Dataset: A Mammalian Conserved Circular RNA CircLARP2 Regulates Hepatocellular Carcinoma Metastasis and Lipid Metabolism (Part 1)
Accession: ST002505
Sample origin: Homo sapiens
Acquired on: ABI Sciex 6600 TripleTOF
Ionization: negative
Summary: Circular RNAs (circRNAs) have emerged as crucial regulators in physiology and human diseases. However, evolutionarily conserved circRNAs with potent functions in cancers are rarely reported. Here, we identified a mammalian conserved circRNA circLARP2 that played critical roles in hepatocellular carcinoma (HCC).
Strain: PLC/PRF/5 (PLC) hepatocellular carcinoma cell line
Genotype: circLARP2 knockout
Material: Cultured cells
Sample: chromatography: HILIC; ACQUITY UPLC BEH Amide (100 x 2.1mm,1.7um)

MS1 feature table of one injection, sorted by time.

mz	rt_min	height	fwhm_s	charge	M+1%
630.888	21.31	3.6e5	17	-	-
996.829	21.31	3.1e5	13	-	-
866.798	21.31	2.3e5	16	1	42
922.823	21.31	2.3e5	13	1	37
558.890	21.31	2.1e5	17	-	-
494.914	21.31	2.1e5	17	-	-
802.822	21.31	1.9e5	18	-	-
902.839	21.31	1.8e5	13	1	25
498.917	21.31	1.7e5	22	-	-
844.807	21.31	1.7e5	21	-	-
852.823	21.31	1.6e5	13	-	-
702.880	21.31	1.6e5	11	-	-
938.798	21.31	1.6e5	13	1	59
1002.775	21.31	1.5e5	15	-	-
1054.788	21.31	1.2e5	16	-	-
980.783	21.31	1.2e5	16	-	-
732.864	21.31	1.1e5	12	-	-
426.925	21.31	1.1e5	21	-	-
970.827	21.31	1.1e5	12	-	-
642.850	21.31	1.0e5	20	-	-
1051.779	21.31	1.0e5	10	-	-
834.852	21.32	2.3e5	15	-	-
896.821	21.32	1.3e5	16	-	-
886.792	21.32	1.2e5	12	-	-
964.809	21.32	1.2e5	12	-	-
689.851	21.32	1.1e5	20	1	65
983.793	21.32	1.1e5	10	1	66
1048.772	21.32	1.1e5	11	-	-
821.816	21.32	1.1e5	15	-	-
935.796	21.32	1.1e5	12	-	-
734.833	21.34	1.8e5	21	1	53
634.892	21.34	1.5e5	17	-	-
566.905	21.34	1.3e5	26	-	-
848.818	21.34	1.2e5	18	-	-
574.862	21.34	1.1e5	10	-	-
756.831	21.36	2.2e5	18	-	-
912.795	21.36	1.4e5	18	-	-
1006.786	21.36	1.1e5	14	-	-
650.871	21.38	5.4e5	20	-	-
343.996	21.38	2.7e5	23	-	-
626.878	21.38	2.2e5	18	-	-
776.819	21.38	1.9e5	18	-	-
870.810	21.38	1.8e5	16	-	-
617.854	21.38	1.1e5	19	-	-
684.835	21.38	1.0e5	20	-	-
882.778	21.38	1.0e5	22	-	-
514.895	21.40	7.2e5	31	1	10
582.883	21.40	6.4e5	25	-	-
624.871	21.40	2.7e5	22	-	-
708.831	21.40	2.1e5	18	-	-
530.869	21.40	1.9e5	30	-	-
828.835	21.40	1.7e5	19	-	-
780.831	21.40	1.4e5	33	-	-
339.913	21.40	1.3e5	34	-	-
778.823	21.40	1.2e5	21	-	-
407.901	21.40	1.2e5	19	-	-
637.837	21.40	1.0e5	14	-	-
549.867	21.40	9.7e4	9	-	-
556.884	21.41	2.9e5	33	-	-
760.846	21.41	2.1e5	17	-	-
678.816	21.41	9.7e4	29	-	-
692.858	21.43	2.5e5	22	-	-
640.844	21.43	1.9e5	24	-	-
750.817	21.45	1.0e5	25	-	-
572.856	21.47	1.8e5	35	-	-
746.804	21.47	9.8e4	33	1	62
682.831	21.49	1.0e5	28	-	-
818.804	21.49	1.0e5	25	-	-
488.897	21.52	3.1e5	30	-	-
362.943	21.52	2.6e5	56	1	21
504.868	21.52	1.8e5	36	-	-
526.871	21.52	1.4e5	18	-	-
552.873	21.52	9.7e4	19	-	-
594.859	21.54	1.1e5	10	-	-
458.882	21.59	1.5e5	21	-	-
656.828	21.59	1.3e5	29	1	31
792.801	21.61	9.9e4	31	-	-
254.918	21.63	6.0e5	42	-	-
404.931	21.63	1.2e5	29	-	-
390.893	21.65	2.2e5	27	-	-
322.906	21.66	3.2e5	39	-	-
268.955	21.66	1.2e5	38	-	-
588.841	21.68	1.5e5	38	-	-
336.943	21.68	1.4e5	43	-	-
724.815	21.68	1.0e5	28	-	-
260.875	21.79	1.2e5	40	-	-
232.923	21.84	9.6e4	38	-	-
384.876	21.90	3.0e5	53	-	-
520.852	21.90	1.8e5	42	-	-
316.889	21.95	3.8e5	66	-	-
452.864	21.95	2.3e5	41	-	-
248.901	21.99	5.4e5	72	-	-
401.080	22.01	1.3e5	73	-	-
446.846	22.03	1.6e5	54	-	-
226.919	22.08	2.3e5	75	-	-
310.872	22.13	1.9e5	67	-	-
514.835	22.13	1.2e5	70	-	-
650.811	22.13	9.8e4	36	-	-
378.859	22.20	1.5e5	56	-	-
582.824	22.20	1.1e5	66	1	28
